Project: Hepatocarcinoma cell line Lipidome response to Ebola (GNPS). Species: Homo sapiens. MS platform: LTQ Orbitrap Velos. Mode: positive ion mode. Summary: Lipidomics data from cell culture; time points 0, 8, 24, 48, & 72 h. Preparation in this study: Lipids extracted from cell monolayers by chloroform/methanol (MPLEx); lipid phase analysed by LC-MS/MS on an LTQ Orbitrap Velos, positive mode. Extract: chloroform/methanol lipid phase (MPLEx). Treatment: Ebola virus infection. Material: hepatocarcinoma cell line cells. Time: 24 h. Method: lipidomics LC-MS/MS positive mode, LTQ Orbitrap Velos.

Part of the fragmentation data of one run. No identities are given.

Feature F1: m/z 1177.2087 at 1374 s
**LARGE [above 15% of base peak]** 967.2469, 1040.2260, 1041.2341, 1129.2910, 1143.2314
**SMALL [below 15%]** 879.2222, 905.2253, 953.2429, 1039.3102, 1055.3636, 1071.1167, 1128.3468, 1145.3354, 1161.1392

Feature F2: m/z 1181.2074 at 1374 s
**LARGE [above 15% of base peak]** 1044.1453, 1132.1803, 1146.1785
**SMALL [below 15%]** 955.2512, 956.1370, 969.1448, 970.2392, 1042.1101, 1043.1813, 1057.2217, 1058.2288, 1074.1598, 1131.0844, 1145.0129, 1148.2242, 1164.1746

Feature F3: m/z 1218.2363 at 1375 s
**LARGE [above 15% of base peak]** 669.4421, 832.1405, 879.7169, 888.8087, 906.7805, 955.7864, 1002.7948, 1043.1990, 1044.3083, 1048.8030, 1055.2529, 1116.2156, 1132.1533, 1141.9286, 1143.5500, 1156.3766, 1161.1808, 1174.8724, 1176.8339, 1187.7578, 1202.1256, 1204.2987

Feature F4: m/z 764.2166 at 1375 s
**LARGE [above 15% of base peak]** 149.0449, 151.0416, 221.0845, 223.0809, 227.0393, 281.0507, 282.0522, 283.0485, 284.0489, 285.0458, 299.0624, 300.0627, 301.0597, 302.0605, 303.0565, 343.0160, 344.0165, 345.0122, 361.0272, 362.0255, 363.0249, 419.0325

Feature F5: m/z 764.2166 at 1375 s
**LARGE [above 15% of base peak]** 281.0431, 282.0886, 283.0898, 284.0898, 285.1160, 301.0987, 431.2128, 432.1400, 433.1548, 434.1351, 435.1848, 505.1479, 506.1352, 507.1414, 508.2189, 509.2376
**SMALL [below 15%]** 302.0341, 343.0673, 357.1345, 358.0710, 359.1600, 747.1368

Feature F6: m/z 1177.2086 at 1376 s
**LARGE [above 15% of base peak]** 966.0807, 1040.1890, 1054.2930, 1127.7322, 1128.3800, 1142.1613
**SMALL [below 15%]** 952.2573, 1039.2107, 1053.2729, 1069.8907, 1144.2426, 1160.1990

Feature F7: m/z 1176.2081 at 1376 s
**LARGE [above 15% of base peak]** 1039.2747, 1127.1616, 1141.1360
**SMALL [below 15%]** 951.1641, 965.1923, 1038.4749, 1053.1833, 1069.1490, 1143.2272, 1159.3452

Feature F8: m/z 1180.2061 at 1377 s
**LARGE [above 15% of base peak]** 1042.7728, 1043.4487, 1057.2415, 1131.0973, 1144.6492, 1145.2998
**SMALL [below 15%]** 955.2090, 969.2913, 1041.1544, 1072.7583, 1073.3914, 1145.9329, 1147.1586, 1163.2677

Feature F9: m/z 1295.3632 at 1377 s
**LARGE [above 15% of base peak]** 355.1483, 356.1467, 429.2058, 431.1849, 445.1177, 503.3349, 1260.4983, 1261.3936
**SMALL [below 15%]** 281.1193, 341.0463, 342.9713, 357.3267, 371.2480, 373.1790, 430.2707, 504.1533, 505.1074, 577.2715, 1259.5287

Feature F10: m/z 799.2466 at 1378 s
**LARGE [above 15% of base peak]** 184.0354, 657.6462, 781.6974
**SMALL [below 15%]** 658.6779, 739.6796

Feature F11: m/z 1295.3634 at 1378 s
**LARGE [above 15% of base peak]** 355.1897, 429.1339, 430.2193, 503.2252, 504.2359, 1259.5885, 1260.3929
**SMALL [below 15%]** 281.2256, 285.0810, 325.0985, 341.0316, 356.1497, 359.0370, 519.3249, 577.2240, 726.2830, 815.8702, 888.8257, 947.6775, 1051.0153, 1244.3530, 1258.9413

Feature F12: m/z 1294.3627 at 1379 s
**LARGE [above 15% of base peak]** 281.0730, 355.0920, 371.0937, 429.1910, 503.1422, 1257.8379, 1258.8148, 1259.4252
**SMALL [below 15%]** 267.0141, 324.9513, 327.0046, 340.9641, 359.1476, 415.0901, 445.2636, 519.5171, 577.1877, 815.0234, 1032.8970, 1096.8037, 1148.0004, 1242.2192

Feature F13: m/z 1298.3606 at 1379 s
**LARGE [above 15% of base peak]** 355.0727, 358.1063, 429.4300, 430.3947, 431.0644, 445.4669, 447.8671, 1261.4103, 1262.9683, 1263.6243
**SMALL [below 15%]** 265.1397, 266.9816, 281.0628, 282.2905, 283.1073, 356.3576, 370.8316, 505.2899, 507.0871, 520.2510, 799.1879, 1192.3718

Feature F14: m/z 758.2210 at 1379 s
**LARGE [above 15% of base peak]** 149.0451, 221.0847, 225.0435, 239.0955, 281.0515, 285.0100, 299.0622, 341.0183, 344.9769, 355.0705, 359.0291, 415.0374, 429.0888
**SMALL [below 15%]** 147.0658, 167.0556, 207.0331, 267.0001, 295.1038, 326.9661, 400.9855, 475.0039, 503.1084

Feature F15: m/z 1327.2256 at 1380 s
**LARGE [above 15% of base peak]** 1101.1881, 1115.1068, 1188.3832, 1189.2844, 1203.2761, 1205.3263, 1220.5402, 1221.2468, 1276.8193, 1277.4268, 1293.1234
**SMALL [below 15%]** 1013.0460, 1026.3438, 1027.1788, 1099.1505, 1100.1172, 1113.7292, 1187.2687, 1204.4758, 1219.2579, 1227.5184, 1311.4718

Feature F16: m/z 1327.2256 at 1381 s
**LARGE [above 15% of base peak]** 1100.2264, 1114.1823, 1188.2816, 1202.1029, 1204.2537, 1219.3358, 1220.2355, 1276.2323, 1292.2584
**SMALL [below 15%]** 877.2083, 1012.0827, 1026.2217, 1099.4584, 1130.3617, 1200.9910, 1203.2883, 1291.2455

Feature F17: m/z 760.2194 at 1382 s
**LARGE [above 15% of base peak]** 149.0450, 221.0843, 225.0433, 239.0951, 281.0516, 282.0520, 283.0489, 299.0622, 300.0622, 301.0594, 341.0182, 342.0182, 343.0158, 355.0709, 356.0696, 357.0680, 359.0298, 360.0300, 361.0268, 415.0366, 416.0371, 417.0360

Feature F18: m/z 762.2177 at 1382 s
**LARGE [above 15% of base peak]** 149.0451, 151.0420, 184.0739, 221.0847, 223.0806, 225.0435, 239.0959, 281.0511, 282.0518, 283.0489, 299.0621, 300.0622, 301.0597, 342.0189, 343.0162, 344.0180, 357.0688, 359.0409, 360.0300, 361.0274, 417.0365, 419.0329

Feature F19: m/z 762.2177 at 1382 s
**LARGE [above 15% of base peak]** 281.0606, 282.0418, 283.0353, 284.0513, 285.1061, 300.1410, 301.1163, 343.1155, 430.1122, 431.1104, 432.1725, 433.1570, 504.1838, 505.2117, 506.1660, 507.1339, 638.7427
**SMALL [below 15%]** 299.0203, 357.1904, 359.1726, 429.1578, 745.1697

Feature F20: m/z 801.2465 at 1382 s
**LARGE [above 15% of base peak]** 184.0519, 185.0046, 782.6611
**SMALL [below 15%]** 783.6160

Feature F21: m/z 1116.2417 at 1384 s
**LARGE [above 15% of base peak]** 906.0742, 980.1125, 993.2255, 994.1606, 1010.1239, 1068.2764, 1082.2230, 1100.3058
**SMALL [below 15%]** 892.0709, 1008.9941, 1084.1572, 1099.6527

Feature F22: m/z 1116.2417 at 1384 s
**LARGE [above 15% of base peak]** 905.0655, 979.1345, 993.1467, 1009.1161, 1067.1465, 1099.1996
**SMALL [below 15%]** 817.1863, 891.1699, 1081.3223, 1083.2336, 1098.1274

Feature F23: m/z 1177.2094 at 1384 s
**LARGE [above 15% of base peak]** 1042.1873, 1072.1125, 1130.2319, 1143.7570, 1144.3652, 1162.0966
**SMALL [below 15%]** 790.1061, 880.0198, 892.2420, 894.1701, 952.2659, 967.4293, 968.0883, 1041.0809, 1055.0267, 1056.0602, 1056.7148, 1131.7297, 1145.1302, 1146.2393, 1160.8251, 1163.1543

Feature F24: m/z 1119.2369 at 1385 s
**LARGE [above 15% of base peak]** 908.0668, 982.1663, 995.3199, 996.1827, 1011.2269, 1012.1881, 1070.2908, 1084.2186, 1086.1973, 1102.3126
**SMALL [below 15%]** 894.1437, 907.2341, 994.2019, 1010.1868, 1069.6577, 1083.4982, 1101.6570

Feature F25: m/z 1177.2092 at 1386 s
**LARGE [above 15% of base peak]** 402.1183, 429.4519, 967.2925, 975.1401, 1041.2019, 1048.1309, 1055.3951, 1071.2233, 1129.3922, 1143.2446, 1145.3660, 1160.8804, 1161.5492
**SMALL [below 15%]** 281.0249, 451.5208, 602.7059, 805.2073, 891.2113, 892.1480, 966.1288, 1054.5376, 1142.0791

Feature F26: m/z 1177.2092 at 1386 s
**LARGE [above 15% of base peak]** 1040.3173, 1053.6006, 1057.9302, 1070.2207, 1119.2134, 1127.4811, 1128.3254, 1141.5946, 1142.3447, 1144.3958, 1160.0503
**SMALL [below 15%]** 325.9225, 847.4542, 877.1046, 878.1016, 966.2134, 1054.2250, 1092.7864, 1126.7856, 1130.7228, 1147.7714, 1160.7670

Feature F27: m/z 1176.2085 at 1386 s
**LARGE [above 15% of base peak]** 965.3068, 1039.2542, 1053.1670, 1069.2386, 1127.3361, 1141.2166, 1143.2462, 1159.3281
**SMALL [below 15%]** 821.9815, 857.6846, 905.3865, 921.8483, 951.1172, 1068.2349, 1086.9731, 1088.0399, 1116.7957, 1126.6311, 1140.0752, 1143.9698, 1157.8141, 1158.4761

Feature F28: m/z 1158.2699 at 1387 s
**LARGE [above 15% of base peak]** 438.1220, 524.2230, 610.1511, 640.5424, 669.1688, 729.1265, 731.0631, 743.5328, 803.2412, 822.7415, 823.7702, 850.8702, 893.2604, 967.1979, 1054.2300, 1070.9319, 1071.6052, 1098.9564, 1100.9365, 1101.7485, 1141.2253, 1142.1185

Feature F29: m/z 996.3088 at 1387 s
**LARGE [above 15% of base peak]** 267.0004, 281.0522, 285.0100, 299.0630, 341.0192, 355.0709, 359.0283
**SMALL [below 15%]** 139.1417, 149.0443, 173.7989, 225.0446, 262.8002, 296.9832, 398.2734, 522.2366, 611.1815, 612.6664, 679.6766, 731.9177, 735.4713, 767.9609, 922.7594

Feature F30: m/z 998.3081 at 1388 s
**LARGE [above 15% of base peak]** 267.1007, 341.0615, 343.1176, 355.1975, 356.1619, 357.0972, 371.1629, 372.0943, 373.0573, 429.0854, 430.1225, 431.2176, 445.2302, 446.2117, 447.1799, 520.3005, 521.1832
**SMALL [below 15%]** 269.0366, 281.1157, 342.1272, 519.4698, 910.0148

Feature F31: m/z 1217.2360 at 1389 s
**LARGE [above 15% of base peak]** 1129.2286, 1217.2356
**SMALL [below 15%]** 581.4824, 745.0209, 773.3658, 846.8446, 891.1190, 923.1193, 951.2936, 953.0930, 957.1582, 1017.6348, 1040.1445, 1041.5045, 1054.0818, 1059.8159, 1131.8600, 1154.1179, 1157.2635, 1199.3711, 1200.5338, 1201.5463

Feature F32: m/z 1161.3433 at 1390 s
**LARGE [above 15% of base peak]** 355.2478, 356.1348, 372.3556, 429.1827, 430.3054, 431.1419, 577.3351, 1111.3546, 1112.1130, 1113.2885, 1126.5804, 1127.4504, 1145.2889
**SMALL [below 15%]** 254.0609, 282.7838, 324.9572, 341.1297, 521.2133, 653.3647, 866.0603, 1076.3860, 1103.1003

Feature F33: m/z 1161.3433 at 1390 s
**LARGE [above 15% of base peak]** 342.1458, 355.1692, 429.1154, 430.1774, 502.8411, 1073.0442, 1110.8799, 1112.3068, 1126.4011
**SMALL [below 15%]** 267.0833, 356.1274, 359.2293, 504.1663, 519.1566, 816.5319, 826.0643, 998.9780, 1006.6874, 1031.7107, 1071.0461, 1144.7268, 1145.7227

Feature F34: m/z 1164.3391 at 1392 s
**LARGE [above 15% of base peak]** 355.9654, 357.2152, 445.1804, 505.3810, 601.6512, 654.7761, 757.2236, 1086.4912, 1104.6571, 1113.8727, 1115.4886, 1116.6165
**SMALL [below 15%]** 343.1765, 352.2513, 429.1753, 504.2687, 677.4394, 744.1514, 771.7225, 956.4804, 1001.3952, 1064.2231

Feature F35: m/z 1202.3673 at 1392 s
**LARGE [above 15% of base peak]** 598.1024, 676.6030, 756.0738, 859.7609, 880.6982, 937.9849, 944.8962, 958.1512, 1038.1221, 1040.8477, 1045.0405, 1046.6119, 1099.3651, 1115.1626, 1116.2325, 1117.1143, 1118.9701, 1129.0474, 1143.0314, 1153.0774, 1158.2435, 1185.9205

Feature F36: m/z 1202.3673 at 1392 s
**LARGE [above 15% of base peak]** 823.9664, 850.9139, 931.4637, 1040.1492, 1112.7529, 1114.1029, 1172.1091
**SMALL [below 15%]** 502.4706, 548.8384, 755.6566, 769.6534, 848.0676, 890.2629, 892.4681, 898.7283, 899.8468, 944.8276, 966.0306, 1117.9116, 1142.0341, 1156.6147, 1184.9012

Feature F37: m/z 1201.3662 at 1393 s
**LARGE [above 15% of base peak]** 757.0148, 845.5493, 863.2029, 959.8083, 964.7510, 971.6886, 1025.0659, 1026.2075, 1039.1833, 1058.8345, 1112.2832, 1113.1171, 1116.6670, 1126.9094, 1138.2563, 1141.0667, 1142.8732, 1168.8087, 1183.0533, 1183.8488
**SMALL [below 15%]** 831.0524, 855.9144

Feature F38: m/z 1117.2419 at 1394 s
**LARGE [above 15% of base peak]** 981.1082, 994.9911, 1069.2343, 1083.1193, 1085.0563, 1101.2290
**SMALL [below 15%]** 893.1286, 905.9472, 907.1508, 1011.2406, 1068.5399, 1100.4485

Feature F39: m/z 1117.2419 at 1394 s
**LARGE [above 15% of base peak]** 980.2223, 994.3273, 1068.2926, 1081.4022, 1082.2908, 1084.2528, 1100.2561
**SMALL [below 15%]** 355.1493, 818.1207, 892.1948, 905.2532, 906.2646, 979.2885, 993.4497, 1009.6771, 1010.4194, 1067.4172, 1099.2589

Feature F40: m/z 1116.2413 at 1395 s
**LARGE [above 15% of base peak]** 979.0891, 993.1990, 1067.2419, 1081.1169, 1083.1888, 1099.2474
**SMALL [below 15%]** 355.0609, 817.1587, 891.1560, 905.1769, 1009.1626, 1066.4438, 1098.3453

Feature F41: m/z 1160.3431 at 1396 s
**LARGE [above 15% of base peak]** 311.3363, 355.0419, 371.0889, 414.9569, 429.1167, 445.0964, 503.1695, 504.2541, 576.7858, 719.7477, 818.9487, 836.5931, 863.8318, 872.4722, 938.1420, 1028.0201, 1070.6571, 1071.9766, 1110.5337, 1111.3345, 1117.4030, 1125.4260

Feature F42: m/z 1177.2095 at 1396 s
**LARGE [above 15% of base peak]** 460.8048, 672.7766, 789.2556, 800.5354, 809.7835, 830.6761, 835.8630, 848.2659, 912.8825, 1000.9296, 1014.9355, 1045.9484, 1055.2024, 1071.6355, 1090.0323, 1092.7616, 1104.7573, 1137.7772, 1141.5077, 1160.4054, 1161.2106, 1161.9222

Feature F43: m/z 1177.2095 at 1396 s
**LARGE [above 15% of base peak]** 536.0676, 550.0552, 630.7617, 731.9331, 775.6329, 826.9299, 861.2736, 922.2909, 955.1081, 959.7239, 1001.0340, 1014.1242, 1040.2759, 1047.2351, 1070.5219, 1088.9501, 1089.6522, 1090.6155, 1092.7512, 1117.8011, 1142.2452, 1160.1195

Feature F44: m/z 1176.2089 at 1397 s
**LARGE [above 15% of base peak]** 880.2728, 1069.2921, 1075.9375, 1088.1925, 1090.8704, 1091.8717, 1116.1653, 1140.2925, 1141.3572
**SMALL [below 15%]** 550.5760, 677.6570, 784.2225, 787.5919, 843.8165, 968.0557, 1014.0424, 1048.8302, 1087.3322, 1127.7997, 1143.0219, 1144.6935, 1159.1437

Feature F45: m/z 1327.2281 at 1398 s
**LARGE [above 15% of base peak]** 1188.4108, 1189.2778, 1203.1401, 1205.2889, 1221.4395, 1276.4535, 1277.2798, 1293.4052
**SMALL [below 15%]** 550.1659, 818.1484, 833.8276, 1100.3712, 1101.2577, 1114.5035, 1220.6423, 1263.3932, 1275.4384, 1292.5480

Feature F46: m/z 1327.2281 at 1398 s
**LARGE [above 15% of base peak]** 1187.4769, 1188.2365, 1276.2145, 1292.2325
**SMALL [below 15%]** 1028.0302, 1100.2600, 1114.1864, 1202.3766, 1203.6902, 1204.4069, 1219.4661, 1220.5328, 1291.0243

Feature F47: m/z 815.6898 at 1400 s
**LARGE [above 15% of base peak]** 184.0677, 185.0804, 797.8503
**SMALL [below 15%]** 186.0430, 796.8380

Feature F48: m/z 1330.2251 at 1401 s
**LARGE [above 15% of base peak]** 1190.6853, 1191.3071, 1205.2661, 1207.2743, 1279.0254, 1295.0901
**SMALL [below 15%]** 1102.1792, 1103.0428, 1116.1276, 1117.0898, 1206.5568, 1222.7206, 1223.3846, 1241.2548, 1265.2351, 1277.3259, 1295.7701

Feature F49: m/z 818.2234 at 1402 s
**LARGE [above 15% of base peak]** 184.0736, 355.0706
**SMALL [below 15%]** 149.0452, 185.0771, 221.0848, 225.0434, 281.0514, 285.0099, 299.0622, 341.0183, 359.0290, 415.0374

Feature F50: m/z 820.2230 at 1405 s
**LARGE [above 15% of base peak]** 149.0452, 184.0735, 221.0849, 225.0435, 264.2690, 281.0516, 283.0491, 285.0100, 299.0622, 341.0192, 355.0707, 356.0709, 357.0681, 359.0293, 417.0357, 586.5939, 587.5947, 604.6044, 612.6102, 613.6132, 630.6179, 766.5457

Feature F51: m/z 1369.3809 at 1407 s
**LARGE [above 15% of base peak]** 355.1345, 429.1080, 430.1869, 445.4099, 503.1933, 505.1661, 1334.0496, 1334.6963, 1335.3906
**SMALL [below 15%]** 341.1078, 357.2106, 359.0615, 360.0406, 371.2996, 431.0312, 504.2180, 727.2931, 873.5167, 964.6011, 1039.3145, 1096.6190, 1333.2280

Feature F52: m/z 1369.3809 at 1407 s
**LARGE [above 15% of base peak]** 341.0087, 355.0692, 429.1678, 503.2115, 1332.6543, 1334.1868
**SMALL [below 15%]** 325.1288, 342.0379, 356.0788, 358.9662, 371.1560, 372.1625, 430.0979, 445.0931, 504.3016, 519.4349, 1318.0846

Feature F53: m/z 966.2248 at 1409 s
**LARGE [above 15% of base peak]** 147.0659, 149.0450, 221.0845, 225.0432, 239.0951, 281.0512, 400.9848, 460.9518, 534.9706, 594.9375, 668.9569
**SMALL [below 15%]** 167.0557, 285.0100, 299.0621, 341.0182, 344.9771, 355.0703, 359.0287, 415.0370, 418.9959, 475.0031, 608.9903

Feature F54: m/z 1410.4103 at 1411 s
**LARGE [above 15% of base peak]** 612.4432, 652.6567, 809.9434, 819.9692, 824.0494, 836.0352, 873.5956, 890.9307, 922.7983, 1039.1987, 1090.8773, 1161.0907, 1164.0438, 1188.4379, 1234.4121, 1322.3301, 1349.3655, 1356.0273, 1391.2649, 1392.1833
**SMALL [below 15%]** 788.1036, 1046.1705

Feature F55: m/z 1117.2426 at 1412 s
**LARGE [above 15% of base peak]** 893.1227, 907.0972, 980.3014, 981.1188, 995.0189, 1010.2723, 1011.1417, 1068.4440, 1069.1830, 1083.0621, 1085.1483, 1101.2919
**SMALL [below 15%]** 819.1431, 891.9622, 905.1912, 906.1939, 979.1607, 981.8187, 993.2872, 1009.1100, 1084.3861, 1100.4569

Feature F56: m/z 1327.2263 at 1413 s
**LARGE [above 15% of base peak]** 1100.7057, 1188.3573, 1189.2933, 1205.1284, 1221.1781, 1277.2101, 1293.3785
**SMALL [below 15%]** 835.7457, 1025.1262, 1101.4413, 1113.1798, 1115.3064, 1131.2898, 1202.9700, 1203.6154, 1219.7452, 1275.8705, 1292.7279, 1311.2948

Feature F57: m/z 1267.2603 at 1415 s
**LARGE [above 15% of base peak]** 1128.4146, 1129.2804, 1143.2828, 1216.6458, 1217.2799, 1232.5648, 1233.2825
**SMALL [below 15%]** 892.1529, 905.2267, 966.5312, 1041.1610, 1055.1090, 1069.9995, 1142.5573, 1161.3308, 1218.0460, 1224.2483, 1250.0143

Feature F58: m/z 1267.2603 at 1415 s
**LARGE [above 15% of base peak]** 1128.2338, 1142.3567, 1215.5852, 1216.3878, 1231.7400, 1232.3870
**SMALL [below 15%]** 965.3050, 966.3552, 1040.2073, 1054.1699, 1070.3737, 1127.3804, 1129.2858, 1141.2909, 1144.1219, 1160.3757, 1179.1821, 1230.5298, 1237.1763

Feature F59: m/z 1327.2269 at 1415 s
**LARGE [above 15% of base peak]** 1100.0916, 1114.2736, 1187.2660, 1188.2449, 1202.1805, 1203.2655, 1204.2969, 1219.4272, 1220.2509, 1276.2787, 1292.1351
**SMALL [below 15%]** 966.3623, 1012.0973, 1026.2712, 1099.3236, 1113.4977, 1153.5590, 1191.4823, 1206.0626, 1267.3890, 1275.1987, 1288.9707

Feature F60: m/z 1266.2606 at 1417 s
**LARGE [above 15% of base peak]** 1127.2703, 1141.2556, 1215.2239, 1230.2474, 1231.2250
**SMALL [below 15%]** 845.4089, 993.7479, 1039.2174, 1143.4164, 1159.1786, 1178.2865, 1207.3082, 1216.5535, 1223.9832, 1232.0737, 1250.2965

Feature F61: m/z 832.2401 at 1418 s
**LARGE [above 15% of base peak]** 149.0452, 221.0848, 225.0435, 239.0954, 281.0516, 285.0101, 299.0623, 341.0184, 355.0708, 359.0292, 415.0375
**SMALL [below 15%]** 147.0659, 167.0558, 207.0328, 266.9996, 326.9665, 344.9772, 400.9855, 418.9957, 429.0896

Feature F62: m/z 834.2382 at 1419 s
**LARGE [above 15% of base peak]** 149.0450, 221.0847, 222.0853, 223.0808, 225.0434, 239.0950, 281.0515, 282.0521, 283.0486, 285.0100, 299.0622, 300.0625, 301.0596, 341.0183, 343.0155, 355.0706, 356.0709, 357.0681, 359.0287, 415.0366, 417.0351
**SMALL [below 15%]** 361.0263

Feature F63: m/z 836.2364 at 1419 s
**LARGE [above 15% of base peak]** 149.0450, 221.0845, 222.0850, 223.0808, 225.0435, 281.0511, 282.0512, 283.0488, 285.0091, 287.0071, 299.0619, 301.0591, 343.0160, 355.0705, 356.0708, 357.0681, 358.0677, 359.0641, 361.0266, 417.0345, 652.6011, 776.5956
